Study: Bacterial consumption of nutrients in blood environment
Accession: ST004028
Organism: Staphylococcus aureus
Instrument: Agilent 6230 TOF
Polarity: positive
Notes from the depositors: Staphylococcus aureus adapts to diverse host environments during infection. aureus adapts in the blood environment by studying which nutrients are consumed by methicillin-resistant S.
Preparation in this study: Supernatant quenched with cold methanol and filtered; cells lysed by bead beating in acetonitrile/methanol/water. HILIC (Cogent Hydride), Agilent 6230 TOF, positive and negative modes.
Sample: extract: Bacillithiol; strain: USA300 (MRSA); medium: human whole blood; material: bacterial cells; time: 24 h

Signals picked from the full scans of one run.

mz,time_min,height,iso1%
106.952,7.94,2.2e5,2
163.105,7.94,1.1e5,-
141.116,7.99,6.5e4,10
132.008,8.04,8.4e4,-
163.087,8.10,1.0e5,-
139.078,8.17,3.5e5,-
106.049,8.17,8.2e4,-
156.048,8.20,3.5e6,6
273.130,8.20,9.0e5,12
118.090,8.20,9.0e5,-
140.072,8.20,4.9e5,6
177.141,8.20,1.1e5,-
181.101,8.20,7.5e4,-
247.246,8.20,5.7e4,18
156.046,8.22,3.4e6,7
273.127,8.22,9.0e5,12
118.088,8.22,8.7e5,-
257.154,8.22,3.7e5,-
157.049,8.22,2.1e5,-
274.130,8.22,1.1e5,-
247.243,8.22,5.7e4,18
191.181,8.25,5.8e4,14
177.139,8.27,1.1e5,11
191.179,8.27,5.9e4,14
130.161,8.29,9.0e5,-
176.135,8.30,6.1e4,-
190.919,8.34,8.2e4,-
75.103,8.34,6.7e4,-
274.882,8.45,6.2e4,-
162.118,8.47,6.7e5,-
200.075,8.47,2.8e5,9
79.986,8.57,3.4e6,3
399.121,8.57,1.4e5,25
161.133,8.57,9.6e4,-
254.160,8.57,8.8e4,21
254.169,8.59,8.4e4,-
124.927,8.59,8.0e4,-
97.001,8.60,2.2e6,4
122.920,8.60,5.2e5,-
138.028,8.60,4.4e5,7
121.011,8.60,3.0e5,6
182.055,8.60,1.1e5,9
124.918,8.60,7.9e4,-
367.238,8.60,7.9e4,-
182.064,8.62,1.1e5,8
206.893,8.64,1.1e5,-
229.153,8.65,4.5e5,13
155.044,8.65,1.5e5,-
101.067,8.65,1.4e5,-
206.884,8.65,1.1e5,-
122.929,8.69,5.1e5,-
188.134,8.69,8.9e4,16
290.855,8.69,6.1e4,-
130.155,8.70,9.5e5,-
59.054,8.70,5.3e5,-
121.045,8.70,4.5e5,-
76.072,8.70,3.0e5,-
188.126,8.70,9.2e4,-
177.142,8.80,6.0e4,-
156.047,8.84,4.1e6,6
140.073,8.84,1.9e5,6
257.155,8.84,1.6e5,12
247.245,8.84,9.7e4,19
119.099,8.84,8.3e4,-
273.129,8.85,1.9e6,13
118.090,8.85,1.2e6,-
191.181,8.85,1.8e5,-
371.249,8.94,3.8e5,20
229.153,9.00,5.7e5,13
146.114,9.00,5.6e5,9
124.918,9.00,7.8e4,-
190.910,9.00,5.6e4,-
229.162,9.02,5.4e5,13
122.920,9.05,4.9e5,-
106.946,9.05,1.0e5,-
121.045,9.09,4.4e5,-
491.301,9.09,1.9e5,-
241.154,9.14,1.1e6,-
59.054,9.14,6.8e5,-
76.072,9.14,3.7e5,4
491.803,9.14,1.0e5,-
367.238,9.14,9.1e4,-
147.973,9.14,6.1e4,-
162.120,9.22,1.9e6,-
241.164,9.22,1.1e6,14
200.077,9.22,9.1e5,8
415.281,9.24,1.1e5,-
279.120,9.24,9.2e4,-
163.120,9.25,1.6e5,11
144.108,9.29,8.5e4,9
182.066,9.30,2.1e5,9
491.309,9.39,2.6e5,56
533.290,9.39,6.5e4,58
491.301,9.40,2.7e5,55
131.158,9.40,1.3e5,-
943.635,9.40,1.1e5,58
533.284,9.40,6.9e4,56
160.131,9.45,1.3e6,-
81.984,9.45,3.0e5,5
98.999,9.45,1.9e5,-
160.141,9.47,1.2e6,10
121.045,9.50,5.5e5,-
161.133,9.50,1.3e5,-
367.238,9.50,9.1e4,30
80.996,9.52,1.0e5,-
254.160,9.54,1.8e5,17
79.993,9.57,3.7e6,-
97.009,9.57,2.4e6,4
254.170,9.57,1.7e5,-
273.085,9.57,1.3e5,15
97.001,9.59,2.6e6,4
273.074,9.59,1.3e5,15
147.974,9.59,7.6e4,-
146.124,9.60,2.0e6,9
184.082,9.60,9.1e4,11
79.986,9.62,3.9e6,3
146.114,9.62,2.0e6,8
155.044,9.62,1.7e5,-
184.072,9.62,9.4e4,11
101.067,9.67,2.1e5,-
99.007,9.72,1.9e5,4
138.028,9.75,5.3e5,-
121.011,9.75,3.6e5,-
121.020,9.77,3.5e5,-
138.037,9.79,5.2e5,7
267.120,9.79,7.5e4,15
399.121,9.80,1.5e5,-
106.946,9.80,1.2e5,-
267.110,9.80,7.7e4,14
229.164,9.82,6.5e5,13
229.153,9.84,6.9e5,13
75.096,9.84,2.3e5,-
102.086,9.84,6.5e4,-
399.128,9.87,1.5e5,-
121.045,10.07,5.3e5,-
80.988,10.07,8.5e4,-
367.238,10.07,8.1e4,31
59.053,10.10,1.8e6,-
76.072,10.10,8.7e5,4
123.058,10.10,1.5e5,-
241.161,10.22,6.4e5,15
106.114,10.22,8.2e4,-
207.212,10.27,5.8e4,14
104.110,10.30,1.7e7,7
273.081,10.53,9.8e4,15
427.102,10.60,8.0e4,19
162.115,10.60,6.8e4,-
214.057,10.62,7.0e4,16
235.125,10.63,1.4e6,14
307.091,10.65,2.1e6,28
613.165,10.65,1.4e6,27
635.146,10.72,1.7e5,27
651.119,10.72,1.7e5,27
226.161,10.73,1.9e5,15
149.132,10.80,9.4e4,-
122.927,10.93,5.8e4,-
58.067,11.07,6.7e4,-
104.110,11.08,2.4e7,8
207.212,11.08,4.4e5,12
243.189,11.08,2.0e5,-
245.187,11.08,6.5e4,12
321.205,11.08,5.7e4,-
60.081,11.10,2.6e5,5
152.121,11.17,6.5e4,-
74.098,11.30,6.1e6,5
115.125,11.30,1.4e5,-
147.981,11.30,6.3e4,-
106.952,11.32,9.1e4,-
231.195,11.35,2.0e5,-
132.141,11.35,7.7e4,-
94.067,11.37,1.6e5,-
296.073,11.40,4.7e5,10
280.099,11.40,1.8e5,-
258.116,11.40,7.5e4,-
131.119,11.43,1.0e5,-
141.116,11.48,1.6e5,-
188.121,11.50,1.2e5,22
132.005,11.53,9.1e4,-
230.193,11.55,2.3e6,14
130.163,11.55,1.6e6,-
268.149,11.55,5.8e4,-
90.978,11.60,1.3e5,-
83.062,11.62,5.7e4,-
131.164,11.65,1.8e5,-
190.050,11.65,6.1e4,15
173.034,11.65,5.8e4,-
101.074,11.68,3.4e5,-
156.081,11.70,1.2e6,9
178.063,11.70,1.0e5,-
110.071,11.70,5.8e4,-
194.123,11.77,5.7e4,17
229.160,11.80,1.8e5,-
133.100,11.83,1.5e6,-
94.067,11.83,2.8e5,8
116.073,11.83,2.0e5,-
134.111,11.83,1.1e5,-
70.067,11.83,8.8e4,-
175.123,11.88,3.6e5,-
149.131,11.88,2.5e5,13
134.119,11.93,5.7e4,-
